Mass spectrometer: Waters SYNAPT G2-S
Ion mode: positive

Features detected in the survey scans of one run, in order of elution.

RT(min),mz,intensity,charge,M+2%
9.06,791.558,7.3e3,-,-
9.06,690.494,4.4e3,-,-
9.11,548.612,3.5e3,-,-
9.24,892.542,9.7e3,-,-
9.24,573.487,8.8e3,-,-
9.24,638.607,8.5e3,-,-
9.24,337.274,6.1e3,-,-
9.24,503.326,3.7e3,-,-
9.24,344.228,2.4e3,-,-
9.29,850.571,1.2e4,1,-
9.29,834.597,8.8e3,-,-
9.29,132.965,2.5e3,-,-
9.39,680.480,1.5e4,-,-
9.39,439.203,1.4e4,-,-
9.39,722.507,8.6e3,-,-
9.39,327.078,5.1e3,-,-
9.44,848.616,1.4e4,-,-
9.44,613.480,1.1e4,1,-
9.44,663.495,5.0e3,-,-
9.44,503.309,2.6e3,-,-
9.44,634.447,2.3e3,-,-
9.49,537.535,9.5e3,1,-
9.49,365.277,5.3e3,-,-
9.49,679.470,5.0e3,-,-
9.49,509.456,3.8e3,-,-
9.49,740.567,3.2e3,-,-
9.49,420.317,2.8e3,-,-
9.49,151.097,2.6e3,-,-
9.54,533.455,3.6e3,-,-
9.54,540.447,2.6e3,-,-
9.54,441.324,2.6e3,-,-
9.64,536.612,3.6e3,-,-
9.72,591.437,3.3e3,-,-
9.72,647.934,2.9e3,-,-
9.72,692.466,2.6e3,-,-
9.77,617.513,1.2e4,-,-
9.77,337.274,6.6e3,-,-
9.77,599.502,6.5e3,-,-
9.77,575.490,3.3e3,-,-
9.77,560.518,2.7e3,-,-
9.77,555.353,2.2e3,-,-
9.82,758.551,5.5e3,-,-
9.82,224.128,2.3e3,-,-
9.87,796.580,6.7e3,-,-
9.87,535.470,4.2e3,-,-
9.87,1184.845,2.3e3,-,-
9.92,813.571,1.2e4,-,-
9.92,392.290,5.3e3,-,-
9.92,575.466,2.9e3,-,-
9.92,799.554,2.8e3,-,-
9.97,838.630,9.6e3,-,-
10.02,784.563,7.3e3,-,-
10.02,194.119,3.7e3,-,-
10.02,215.091,2.5e3,-,-
10.07,778.045,2.6e3,-,-
10.07,722.501,2.4e3,-,-
10.07,654.410,2.3e3,-,-
10.12,267.159,2.9e3,-,-
10.12,252.145,2.7e3,-,-
10.12,497.379,2.6e3,-,-
10.12,625.920,2.3e3,-,-
10.12,565.855,2.2e3,-,-
10.12,289.253,2.2e3,-,-
10.20,695.637,6.0e3,-,-
10.20,148.977,3.6e3,-,-
10.20,152.989,3.1e3,-,-
10.25,677.473,2.9e3,-,-
10.25,437.312,2.7e3,-,-
10.30,260.094,2.6e3,-,-
10.30,601.476,2.6e3,-,-
10.30,372.232,2.5e3,-,-
10.35,641.513,1.5e4,1,-
10.35,420.317,2.3e3,-,-
10.35,437.207,2.3e3,-,-
10.45,729.503,2.4e3,-,-
10.45,425.325,2.4e3,-,-
10.45,546.397,2.4e3,-,-
10.45,749.462,2.3e3,-,-
10.50,421.232,4.8e3,-,-
10.50,705.439,3.5e3,2,-
10.50,558.414,2.5e3,-,-
10.50,719.946,2.5e3,-,-
10.56,339.289,1.3e4,-,-
10.56,667.529,6.4e3,-,-
10.56,709.492,2.5e3,-,-
10.56,513.324,2.4e3,-,-
10.61,426.218,4.0e3,-,-
10.61,491.373,2.3e3,-,-
10.61,528.404,2.3e3,-,-
10.61,648.381,2.3e3,-,-
10.73,392.290,3.2e3,-,-
10.73,403.361,2.5e3,-,-
10.79,812.614,1.6e4,1,-
10.79,563.463,3.5e3,-,-
10.79,301.215,3.4e3,-,-
10.79,773.617,3.1e3,-,-
10.79,218.121,2.2e3,-,-
10.84,797.593,9.8e3,-,-
10.84,781.618,7.9e3,-,-
10.84,823.607,6.8e3,-,-
10.84,691.959,2.6e3,-,-
10.84,216.129,2.5e3,-,-
10.89,617.452,3.0e3,-,-
10.89,727.950,2.4e3,-,-
10.89,474.863,2.4e3,-,-
10.94,800.555,1.3e4,-,-
10.94,784.581,7.0e3,-,-
10.94,553.638,3.8e3,-,-
10.94,841.638,2.6e3,-,-
10.94,437.314,2.5e3,-,-
10.94,259.099,2.3e3,-,-
10.99,335.125,1.2e4,-,-
10.99,132.965,2.7e3,-,-
10.99,601.477,2.5e3,-,-
10.99,133.068,2.4e3,-,-
11.04,230.165,3.4e3,-,-
11.04,654.409,2.6e3,-,-
11.04,670.451,2.3e3,-,-
11.09,129.103,2.8e3,-,-
11.09,151.097,2.7e3,-,-
11.09,519.383,2.6e3,-,-
11.17,605.454,1.5e4,1,-
11.17,589.480,1.2e4,1,-
11.17,164.129,3.1e3,-,-
11.17,103.956,2.7e3,-,-
11.17,648.438,2.6e3,-,-
11.17,427.283,2.5e3,-,-
11.22,639.495,1.5e4,-,-
11.22,549.487,1.2e4,1,-
11.22,317.115,3.2e3,-,-
11.22,210.160,2.8e3,-,-
11.22,565.855,2.4e3,-,-
11.27,849.623,9.2e3,-,-
11.27,833.648,7.7e3,-,-
11.32,184.074,1.4e4,-,-
11.32,767.499,6.3e3,-,-
11.32,513.324,2.6e3,-,-
11.32,224.128,2.5e3,-,-
11.32,312.168,2.2e3,-,-
11.37,665.513,1.0e4,1,-
11.37,857.602,2.5e3,-,-
11.37,303.232,2.5e3,-,-
11.42,683.492,3.9e3,-,-
11.42,114.092,3.2e3,-,-
11.42,365.162,2.6e3,-,-
11.42,600.467,2.6e3,-,-
11.42,617.886,2.2e3,-,-
11.47,138.128,3.2e3,-,-
11.47,277.105,2.9e3,-,-
11.47,340.293,2.7e3,-,-
11.47,420.317,2.5e3,-,-
11.52,647.934,3.0e3,-,-
11.52,403.361,2.5e3,-,-
11.65,707.496,8.4e3,-,-
11.65,441.322,3.0e3,-,-
11.65,692.492,2.9e3,-,-
11.65,709.496,2.8e3,-,-
11.70,560.503,4.4e3,-,-
11.70,836.606,3.7e3,-,-
11.70,538.521,2.9e3,-,-
11.70,338.231,2.7e3,-,-
11.70,397.325,2.2e3,-,-
11.75,852.587,7.0e3,-,-
11.75,576.476,3.4e3,-,-
11.75,533.340,3.1e3,-,-
11.80,634.467,6.1e3,-,-
11.80,129.102,2.6e3,-,-
11.80,546.398,2.6e3,-,-
11.85,153.103,2.8e3,-,-
11.85,691.959,2.5e3,-,-
11.85,687.444,2.4e3,-,-
11.85,521.455,2.3e3,-,-
11.90,336.129,3.0e3,-,-
11.90,137.107,2.6e3,-,-
11.95,333.146,2.7e3,-,-
11.95,555.354,2.5e3,-,-
11.95,519.387,2.4e3,-,-
11.95,654.410,2.2e3,-,-
12.05,666.639,5.8e3,-,-
12.05,168.150,3.7e3,-,-
12.05,500.321,3.0e3,-,-
12.13,619.528,1.1e4,-,-
12.13,661.488,2.6e3,-,-
12.13,565.854,2.3e3,-,-
12.13,695.635,2.3e3,-,-
12.13,625.921,2.2e3,-,-
12.13,267.172,2.2e3,-,-
12.18,605.549,7.9e3,-,-
12.18,746.567,7.1e3,1,-
12.23,233.078,1.0e4,-,-
12.23,273.167,3.4e3,-,-
12.23,385.235,2.5e3,-,-
12.23,195.149,2.4e3,-,-
12.23,749.461,2.4e3,-,-
12.23,709.493,2.3e3,-,-
12.23,628.954,2.3e3,-,-
12.28,596.597,2.6e3,-,-
12.28,103.956,2.5e3,-,-
12.28,670.452,2.4e3,-,-
12.28,719.515,2.2e3,-,-
